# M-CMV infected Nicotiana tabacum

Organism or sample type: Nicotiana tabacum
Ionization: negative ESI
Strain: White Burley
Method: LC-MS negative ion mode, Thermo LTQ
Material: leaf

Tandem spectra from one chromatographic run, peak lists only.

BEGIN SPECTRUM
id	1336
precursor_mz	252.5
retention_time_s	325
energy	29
# Mass	rel_int
160.9	48
208.0	57
221.5	33
232.4	147
233.4	999
234.4	32
252.3	361
END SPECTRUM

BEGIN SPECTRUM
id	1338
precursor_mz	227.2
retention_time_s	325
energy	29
# Mass	rel_int
183.0	5
208.3	14
209.2	22
210.1	5
227.2	999
END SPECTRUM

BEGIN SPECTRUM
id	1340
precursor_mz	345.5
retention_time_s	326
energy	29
# Mass	rel_int
313.3	999
314.3	215
331.4	301
332.4	75
END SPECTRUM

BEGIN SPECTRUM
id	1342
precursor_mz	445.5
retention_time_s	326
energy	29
# Mass	rel_int
190.9	122
295.3	55
313.3	999
314.3	210
331.3	194
332.3	50
415.3	389
416.4	125
427.5	141
428.5	52
END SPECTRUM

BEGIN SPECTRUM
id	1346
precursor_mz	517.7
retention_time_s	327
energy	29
# Mass	rel_int
341.4	43
385.4	678
386.4	185
427.5	999
428.5	327
487.4	45
517.5	68
END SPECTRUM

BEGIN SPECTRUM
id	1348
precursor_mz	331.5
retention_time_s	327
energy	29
# Mass	rel_int
313.3	999
314.3	235
331.3	256
END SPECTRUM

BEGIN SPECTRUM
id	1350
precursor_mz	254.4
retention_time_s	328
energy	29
# Mass	rel_int
113.9	18
162.1	22
171.3	35
178.8	15
183.1	27
196.0	28
209.4	51
210.2	34
211.2	66
221.0	37
225.1	28
226.2	24
233.8	60
234.4	316
235.1	493
236.1	164
237.1	115
254.5	999
END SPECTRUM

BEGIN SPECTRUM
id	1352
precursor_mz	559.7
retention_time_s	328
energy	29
# Mass	rel_int
427.4	999
428.4	329
END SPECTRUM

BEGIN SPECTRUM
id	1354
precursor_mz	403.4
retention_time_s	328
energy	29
# Mass	rel_int
148.8	114
313.3	782
314.3	173
331.3	164
332.4	41
387.4	999
388.4	306
END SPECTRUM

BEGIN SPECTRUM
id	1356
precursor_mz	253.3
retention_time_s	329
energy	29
# Mass	rel_int
209.2	75
221.0	39
222.9	49
233.3	70
234.6	261
235.3	999
236.1	211
253.2	326
END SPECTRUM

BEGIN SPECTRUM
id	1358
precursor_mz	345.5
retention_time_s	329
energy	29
# Mass	rel_int
313.4	999
314.3	222
331.3	290
332.3	82
END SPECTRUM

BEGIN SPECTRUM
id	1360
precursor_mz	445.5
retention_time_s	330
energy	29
# Mass	rel_int
191.1	117
295.3	47
313.3	999
314.3	211
331.3	175
332.3	45
415.4	369
416.4	136
427.4	128
428.5	47
END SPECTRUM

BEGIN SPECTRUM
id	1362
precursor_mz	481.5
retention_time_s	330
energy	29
# Mass	rel_int
409.3	999
410.4	179
END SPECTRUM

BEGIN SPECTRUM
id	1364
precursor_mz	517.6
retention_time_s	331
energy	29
# Mass	rel_int
341.4	34
385.4	656
386.5	170
427.5	999
428.4	285
487.4	35
517.4	55
END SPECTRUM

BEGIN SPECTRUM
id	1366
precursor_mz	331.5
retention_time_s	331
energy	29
# Mass	rel_int
313.3	999
314.3	245
331.3	257
END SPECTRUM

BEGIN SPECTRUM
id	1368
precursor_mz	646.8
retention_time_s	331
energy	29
# Mass	rel_int
237.3	56
261.3	31
263.2	235
347.5	109
348.5	31
363.7	40
364.5	397
365.5	559
366.5	163
390.4	946
391.5	360
392.5	59
406.5	182
407.5	64
598.0	39
598.8	112
599.8	43
613.8	48
614.8	320
615.8	279
616.8	771
617.8	259
627.7	999
628.7	551
629.8	224
END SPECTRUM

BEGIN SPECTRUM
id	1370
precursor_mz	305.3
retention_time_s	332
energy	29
# Mass	rel_int
287.2	999
END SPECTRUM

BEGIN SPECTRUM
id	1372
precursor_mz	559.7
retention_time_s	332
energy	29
# Mass	rel_int
427.5	999
428.4	324
END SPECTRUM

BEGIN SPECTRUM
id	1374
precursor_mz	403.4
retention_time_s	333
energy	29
# Mass	rel_int
148.8	113
313.2	814
314.4	185
331.3	174
332.3	36
387.3	999
388.3	295
END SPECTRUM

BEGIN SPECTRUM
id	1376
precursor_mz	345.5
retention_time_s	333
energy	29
# Mass	rel_int
313.3	999
314.2	225
331.3	283
332.2	77
END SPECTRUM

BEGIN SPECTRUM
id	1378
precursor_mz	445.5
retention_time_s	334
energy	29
# Mass	rel_int
190.9	114
295.3	56
313.2	999
314.3	206
331.3	200
332.3	50
415.4	397
416.5	125
427.5	142
428.4	48
END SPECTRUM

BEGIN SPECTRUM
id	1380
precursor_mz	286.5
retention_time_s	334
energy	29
# Mass	rel_int
174.1	79
217.3	35
225.0	59
239.2	999
240.1	204
241.0	69
265.4	212
266.4	614
267.4	332
268.3	81
269.4	61
271.8	33
283.0	58
286.4	452
END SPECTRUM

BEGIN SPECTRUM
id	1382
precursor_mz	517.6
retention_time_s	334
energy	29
# Mass	rel_int
341.4	40
385.3	701
386.3	212
427.4	999
428.4	355
487.4	46
517.5	49
END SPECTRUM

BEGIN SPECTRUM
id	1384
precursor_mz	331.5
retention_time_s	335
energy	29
# Mass	rel_int
313.4	999
314.3	232
331.4	255
END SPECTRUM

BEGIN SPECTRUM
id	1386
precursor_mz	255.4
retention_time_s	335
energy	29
# Mass	rel_int
237.3	123
238.3	21
255.2	999
END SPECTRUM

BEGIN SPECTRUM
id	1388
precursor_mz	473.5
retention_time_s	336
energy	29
# Mass	rel_int
205.1	147
206.1	30
267.1	42
268.2	6
401.4	6
416.4	7
443.4	25
444.4	17
457.4	135
458.4	173
459.5	38
473.4	999
END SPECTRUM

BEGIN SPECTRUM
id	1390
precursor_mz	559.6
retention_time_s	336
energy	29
# Mass	rel_int
427.5	999
428.4	332
END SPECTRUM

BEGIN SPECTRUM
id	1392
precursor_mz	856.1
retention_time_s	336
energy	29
# Mass	rel_int
695.5	195
707.5	133
708.5	35
709.8	50
721.2	100
721.9	251
722.7	50
723.7	48
729.3	43
733.5	141
734.7	160
735.7	32
765.7	30
777.5	52
778.7	137
780.0	225
780.7	999
792.7	460
793.7	136
794.6	198
END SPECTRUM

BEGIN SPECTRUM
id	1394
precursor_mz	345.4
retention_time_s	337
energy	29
# Mass	rel_int
313.3	999
314.4	240
331.3	302
332.3	85
END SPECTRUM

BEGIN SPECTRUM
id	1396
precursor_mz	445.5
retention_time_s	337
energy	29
# Mass	rel_int
190.9	118
295.3	58
313.2	999
314.3	220
331.3	193
332.4	44
415.4	378
416.4	129
427.5	146
428.6	53
END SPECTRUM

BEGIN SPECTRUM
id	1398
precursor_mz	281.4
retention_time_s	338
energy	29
# Mass	rel_int
237.2	41
238.4	33
262.4	63
263.3	999
264.3	230
281.2	616
END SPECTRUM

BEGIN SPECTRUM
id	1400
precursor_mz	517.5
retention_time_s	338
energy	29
# Mass	rel_int
341.4	44
385.4	654
386.4	192
427.5	999
428.5	325
487.4	57
517.5	66
END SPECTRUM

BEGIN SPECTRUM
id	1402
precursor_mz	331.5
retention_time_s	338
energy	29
# Mass	rel_int
313.3	999
314.3	243
331.4	256
END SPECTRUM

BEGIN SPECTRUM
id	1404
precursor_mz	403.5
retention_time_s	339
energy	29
# Mass	rel_int
148.9	105
313.3	752
314.3	159
331.2	154
332.4	38
387.4	999
388.5	315
END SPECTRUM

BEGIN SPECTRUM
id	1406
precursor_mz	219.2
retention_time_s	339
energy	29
# Mass	rel_int
132.9	281
133.9	142
134.9	18
147.1	125
147.9	100
148.9	28
162.1	15
176.1	15
189.2	25
189.9	42
204.1	19
205.2	15
219.1	999
END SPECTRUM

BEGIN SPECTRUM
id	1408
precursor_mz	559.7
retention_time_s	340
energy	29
# Mass	rel_int
427.5	999
428.5	323
END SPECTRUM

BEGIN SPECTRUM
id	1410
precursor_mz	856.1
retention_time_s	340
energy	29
# Mass	rel_int
695.6	154
707.7	153
708.6	42
721.6	214
733.7	82
734.7	66
765.4	32
778.0	49
780.0	230
780.7	999
792.6	366
793.6	105
794.7	96
END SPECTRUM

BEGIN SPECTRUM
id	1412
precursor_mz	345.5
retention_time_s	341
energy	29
# Mass	rel_int
313.2	999
314.2	235
331.3	290
332.3	78
END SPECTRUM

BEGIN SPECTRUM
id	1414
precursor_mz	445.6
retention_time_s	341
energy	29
# Mass	rel_int
190.9	124
295.3	46
313.3	999
314.3	210
331.3	190
332.3	47
415.4	378
416.3	133
427.4	134
428.4	49
END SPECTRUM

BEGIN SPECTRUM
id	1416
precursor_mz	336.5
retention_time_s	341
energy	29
# Mass	rel_int
163.0	62
201.2	45
208.0	35
221.9	45
223.1	37
231.3	66
234.0	41
239.5	73
245.5	48
247.2	52
250.7	41
264.2	110
265.0	32
273.1	33
276.3	72
279.5	116
280.2	168
292.8	158
295.6	63
297.0	34
303.3	80
304.4	308
315.2	326
316.2	55
317.3	999
318.3	155
319.3	734
320.4	92
END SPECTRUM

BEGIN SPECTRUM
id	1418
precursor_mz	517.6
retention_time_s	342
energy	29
# Mass	rel_int
341.5	34
385.3	681
386.4	226
427.3	999
428.4	334
487.4	33
517.5	46
END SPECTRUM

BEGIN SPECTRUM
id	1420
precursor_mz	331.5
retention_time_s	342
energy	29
# Mass	rel_int
313.4	999
314.3	218
331.3	275
END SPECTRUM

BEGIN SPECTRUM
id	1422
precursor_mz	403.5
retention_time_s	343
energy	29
# Mass	rel_int
148.8	119
313.3	741
314.3	163
331.4	178
332.4	39
387.4	999
388.4	292
END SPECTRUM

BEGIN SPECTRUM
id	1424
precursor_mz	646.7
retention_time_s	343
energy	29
# Mass	rel_int
237.3	58
261.2	51
263.3	198
264.3	34
347.4	115
363.6	42
364.5	350
365.4	570
366.4	132
367.5	39
388.5	41
390.4	999
391.4	314
392.4	73
406.5	155
407.5	64
597.8	37
598.8	123
599.8	43
612.9	31
614.0	102
614.8	302
615.7	278
616.7	780
617.7	259
627.7	828
628.8	447
629.7	159
END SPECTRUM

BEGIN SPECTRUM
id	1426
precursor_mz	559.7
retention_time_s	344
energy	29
# Mass	rel_int
427.4	999
428.5	314
END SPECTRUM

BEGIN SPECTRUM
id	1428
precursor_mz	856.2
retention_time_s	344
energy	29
# Mass	rel_int
480.4	51
571.4	33
668.8	35
695.4	209
707.6	223
708.7	127
721.6	292
722.5	67
733.6	328
734.7	157
735.8	65
765.5	32
777.8	49
778.7	82
780.0	626
780.7	999
792.6	612
793.7	382
794.6	61
837.7	62
END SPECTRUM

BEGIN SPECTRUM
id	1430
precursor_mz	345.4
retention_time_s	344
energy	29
# Mass	rel_int
313.3	999
314.3	217
331.2	284
332.3	80
END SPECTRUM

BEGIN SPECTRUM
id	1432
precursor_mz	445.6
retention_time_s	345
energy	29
# Mass	rel_int
191.0	121
295.3	52
313.4	999
314.5	183
331.3	197
332.4	45
415.5	373
416.5	113
427.4	140
428.5	51
END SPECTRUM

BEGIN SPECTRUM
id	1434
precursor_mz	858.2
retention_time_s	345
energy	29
# Mass	rel_int
695.5	106
696.7	37
721.6	145
722.6	66
780.5	999
781.5	240
END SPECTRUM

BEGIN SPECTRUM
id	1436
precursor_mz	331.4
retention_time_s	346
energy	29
# Mass	rel_int
313.2	999
314.3	238
331.3	270
END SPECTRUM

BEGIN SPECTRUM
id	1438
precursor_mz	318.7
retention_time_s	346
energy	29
# Mass	rel_int
249.2	52
285.1	146
286.2	35
297.5	171
298.6	999
299.4	155
318.6	945
END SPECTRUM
